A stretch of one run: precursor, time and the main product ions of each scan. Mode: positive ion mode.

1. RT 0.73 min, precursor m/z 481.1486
m/z (Th) | Height
73.9976 | 17
97.0278 | 4
117.0315 | 100
117.0867 | 7
173.0116 | 88
173.0613 | 6
242.8156 | 30
303.9457 | 9
396.2561 | 88
396.3342 | 7
421.1565 | 39
421.1965 | 5

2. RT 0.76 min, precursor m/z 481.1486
m/z (Th) | Height
185.0421 | 34
299.0430 | 12
319.0444 | 11
334.1412 | 41
346.1334 | 19
366.2631 | 17
383.1204 | 12
389.0503 | 18
402.9761 | 100
403.0406 | 6
403.0629 | 6

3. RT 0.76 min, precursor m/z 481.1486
m/z (Th) | Height
75.0477 | 6
112.8948 | 35
116.9605 | 9
117.0677 | 98
117.1011 | 5
152.9844 | 100
177.0905 | 44
180.9042 | 45
180.9381 | 4
184.0887 | 15
202.8872 | 7
246.9305 | 25
255.0719 | 15
291.0884 | 71
291.1620 | 8
292.0234 | 11

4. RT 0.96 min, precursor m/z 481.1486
m/z (Th) | Height
42.0678 | 3
187.1477 | 5
219.1371 | 42
219.1530 | 9
270.8747 | 96
270.9477 | 3
316.3066 | 5
324.3424 | 5
324.4025 | 15
352.9022 | 31
356.1761 | 100
356.2728 | 6
356.2949 | 3
379.2184 | 6
404.0391 | 100
404.1428 | 7
416.9944 | 15
430.9829 | 5
445.8997 | 85
460.4379 | 7

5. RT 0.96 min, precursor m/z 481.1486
m/z (Th) | Height
106.9805 | 80
159.1168 | 100
159.1540 | 9
159.1767 | 3
199.1111 | 37
217.2685 | 24
273.1692 | 10
318.7387 | 16
333.0429 | 14
350.1834 | 29

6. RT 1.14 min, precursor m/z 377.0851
m/z (Th) | Height
81.0673 | 10
89.0379 | 42
98.9738 | 41
107.0484 | 14
117.0335 | 24
129.1014 | 37
129.1232 | 8
163.0384 | 100
184.0003 | 21
193.0527 | 78
202.9766 | 37
233.2364 | 7
250.0968 | 32
295.9658 | 73
296.0013 | 10
314.9990 | 86

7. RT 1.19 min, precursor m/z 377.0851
m/z (Th) | Height
62.0141 | 3
70.0633 | 9
135.0039 | 9
145.0282 | 6
151.0399 | 4
163.0383 | 2
171.1166 | 8
173.0829 | 2
185.0170 | 7
197.0430 | 1
211.0586 | 9
211.0796 | 4
215.0511 | 42
216.1708 | 1
247.0143 | 8
253.0120 | 6
359.0676 | 10
377.0840 | 100

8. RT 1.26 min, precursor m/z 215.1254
m/z (Th) | Height
62.0603 | 35
62.0901 | 3
87.9599 | 48
88.0082 | 2
91.0521 | 12
110.9776 | 48
111.0041 | 6
111.0294 | 4
111.0520 | 1
127.0116 | 9
134.1026 | 3
140.0046 | 18
155.0833 | 24
183.1215 | 26
183.1524 | 2
215.1241 | 100

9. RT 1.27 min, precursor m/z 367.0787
m/z (Th) | Height
40.9612 | 18
40.9928 | 1
89.0380 | 10
97.0267 | 6
111.0795 | 4
152.9718 | 2
163.0398 | 5
169.1217 | 3
187.1318 | 11
191.8856 | 1
191.9063 | 1
197.9855 | 1
224.0770 | 1
242.8544 | 2
283.0407 | 3
285.2776 | 5
289.1553 | 3
335.1819 | 3
350.0880 | 9
350.1323 | 1
350.1590 | 1
367.0802 | 100

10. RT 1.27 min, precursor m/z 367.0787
m/z (Th) | Height
40.9607 | 100
56.9655 | 86
123.0799 | 46
123.1166 | 87
145.0268 | 10
146.0285 | 18
151.1095 | 8
163.0383 | 28
165.0264 | 10
186.0435 | 74
205.0580 | 43
219.2766 | 10
266.8338 | 23
271.1083 | 57
281.0277 | 27
291.0328 | 15
302.0471 | 8
305.0339 | 16
311.1167 | 13
312.0866 | 10
330.1170 | 36
367.0739 | 28

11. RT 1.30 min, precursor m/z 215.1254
m/z (Th) | Height
92.0640 | 2
105.0668 | 8
131.9305 | 10
133.9230 | 3
157.0982 | 25
157.1227 | 6
157.1622 | 2
204.0414 | 16
204.0944 | 1
209.1582 | 4
215.1255 | 100

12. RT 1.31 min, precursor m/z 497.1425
m/z (Th) | Height
147.0426 | 1
219.1096 | 1
235.0971 | 1
261.1111 | 1
299.0819 | 1
363.0978 | 1
390.8095 | 1
407.1461 | 1
411.1399 | 1
411.2035 | 1
457.2103 | 1
460.3953 | 1
481.1320 | 1
497.1420 | 100

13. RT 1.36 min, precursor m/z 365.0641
m/z (Th) | Height
86.0946 | 12
87.0542 | 8
115.0849 | 11
141.0528 | 6
164.0698 | 12
168.1073 | 6
169.1210 | 10
169.1339 | 4
171.0783 | 10
185.0412 | 36
190.9572 | 5
203.0517 | 100
203.1071 | 3
218.9949 | 4
226.1295 | 9
232.0953 | 12
305.1141 | 10
329.1896 | 9
362.7224 | 3
363.1769 | 8

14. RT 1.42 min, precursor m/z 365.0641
m/z (Th) | Height
123.1133 | 7
124.0223 | 4
135.1139 | 4
168.2056 | 2
171.1004 | 44
177.0535 | 11
189.1120 | 36
194.1115 | 15
201.0849 | 3
207.0988 | 8
218.1622 | 7
226.1054 | 17
227.1033 | 5
231.0984 | 4
251.0921 | 2
255.0860 | 5
255.1377 | 3
305.1175 | 3
329.1064 | 4
329.1615 | 9
347.1072 | 5
365.0651 | 100

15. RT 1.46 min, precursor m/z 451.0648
m/z (Th) | Height
91.0557 | 1
137.0946 | 1
161.1291 | 1
203.0523 | 2
203.1786 | 1
231.0522 | 1
253.1779 | 1
271.1262 | 2
287.0184 | 3
287.0553 | 3
288.0584 | 2
289.0594 | 5
290.0415 | 1
290.0619 | 1
299.0665 | 1
380.1372 | 1
401.1348 | 2
448.2869 | 1
451.0642 | 100

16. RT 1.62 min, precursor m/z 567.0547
m/z (Th) | Height
106.0857 | 25
118.9888 | 13
145.0273 | 23
162.9806 | 7
169.0140 | 5
203.0322 | 16
242.1032 | 25
242.1473 | 16
288.2885 | 68
289.3142 | 4
360.9711 | 6
390.0513 | 3
404.2648 | 5
405.0211 | 47
405.0663 | 17
435.1571 | 9
463.1491 | 6
499.1334 | 26
538.3423 | 7
549.2624 | 6
561.1111 | 20
567.0565 | 100

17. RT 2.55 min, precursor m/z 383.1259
m/z (Th) | Height
67.0526 | 22
70.9805 | 35
71.0110 | 4
83.0482 | 45
93.0688 | 97
93.1189 | 7
124.0820 | 100
124.1225 | 7
124.1418 | 9
150.9430 | 29
157.1012 | 28
257.1497 | 15
324.2242 | 51

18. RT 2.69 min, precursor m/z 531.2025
m/z (Th) | Height
98.9854 | 4
125.0001 | 3
127.0151 | 12
157.1010 | 7
195.0554 | 7
195.0755 | 5
255.0974 | 5
265.0617 | 33
283.0721 | 20
283.1088 | 14
343.1313 | 100
344.1320 | 3
369.1154 | 4
371.1255 | 25
431.1484 | 18

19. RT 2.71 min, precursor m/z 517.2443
m/z (Th) | Height
83.0102 | 33
111.0050 | 12
111.0413 | 91
157.1009 | 57
179.0834 | 48
249.0885 | 100
250.0921 | 4
267.0993 | 11
267.1331 | 4
327.1563 | 13
355.1517 | 10

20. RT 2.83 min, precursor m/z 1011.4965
m/z (Th) | Height
249.0881 | 4
327.1559 | 13
355.1506 | 5
517.2409 | 100
518.2452 | 5
1011.4908 | 19

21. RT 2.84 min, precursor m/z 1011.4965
m/z (Th) | Height
83.0098 | 29
111.0044 | 11
111.0410 | 100
111.0934 | 3
157.1008 | 32
179.0825 | 96
179.1490 | 3
239.1040 | 16
249.0887 | 82
267.0993 | 30
267.1366 | 6
327.1558 | 50
355.1492 | 13

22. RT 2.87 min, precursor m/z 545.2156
m/z (Th) | Height
139.0150 | 15
157.1016 | 7
195.0773 | 10
265.0622 | 30
283.0731 | 19
295.1090 | 13
355.1312 | 100
383.1273 | 22
443.1465 | 13
545.2145 | 76

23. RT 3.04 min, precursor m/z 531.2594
m/z (Th) | Height
83.0101 | 25
111.0048 | 7
125.0570 | 100
157.1009 | 49
179.0831 | 37
249.0884 | 85
250.0913 | 3
267.0993 | 8
281.1507 | 6
341.1722 | 15
369.1674 | 7

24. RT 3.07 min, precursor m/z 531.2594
m/z (Th) | Height
83.0104 | 10
111.0050 | 4
125.0574 | 54
157.1005 | 7
179.0829 | 24
239.1038 | 5
249.0887 | 46
267.0991 | 15
281.1510 | 8
327.1553 | 3
341.1721 | 100
342.1758 | 4
369.1667 | 15
429.1890 | 5
531.2558 | 15

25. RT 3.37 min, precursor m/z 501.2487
m/z (Th) | Height
251.1047 | 100
252.1081 | 3
339.1572 | 19
399.1776 | 10

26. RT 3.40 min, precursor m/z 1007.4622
m/z (Th) | Height
55.0536 | 4
83.0490 | 41
171.1013 | 4
193.0835 | 100
193.1544 | 3
239.0883 | 5
251.1038 | 27
291.1227 | 28
339.1564 | 5
429.1514 | 38
529.2043 | 53

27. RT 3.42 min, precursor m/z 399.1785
m/z (Th) | Height
95.0486 | 11
124.9881 | 9
144.0878 | 5
155.0831 | 6
183.1178 | 39
184.1199 | 8
184.1353 | 4
207.1131 | 10
211.1490 | 17
226.2335 | 6
229.1228 | 27
251.1048 | 100
251.1860 | 3
251.9535 | 5
311.1835 | 17
327.1903 | 5

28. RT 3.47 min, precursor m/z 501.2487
m/z (Th) | Height
251.1048 | 100
339.1568 | 14
399.1775 | 11

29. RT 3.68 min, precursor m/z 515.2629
m/z (Th) | Height
251.1042 | 100
252.1076 | 3
353.1723 | 19
413.1937 | 11
515.2609 | 4

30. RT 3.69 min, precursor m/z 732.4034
m/z (Th) | Height
70.0644 | 3
88.0755 | 14
102.0910 | 3
270.2791 | 100
341.0177 | 8
344.2971 | 7
732.4011 | 27

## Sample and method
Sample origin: Thapsia garganica
Preparation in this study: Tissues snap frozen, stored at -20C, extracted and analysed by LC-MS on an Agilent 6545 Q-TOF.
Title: Thapsia Chemical Defense
Repository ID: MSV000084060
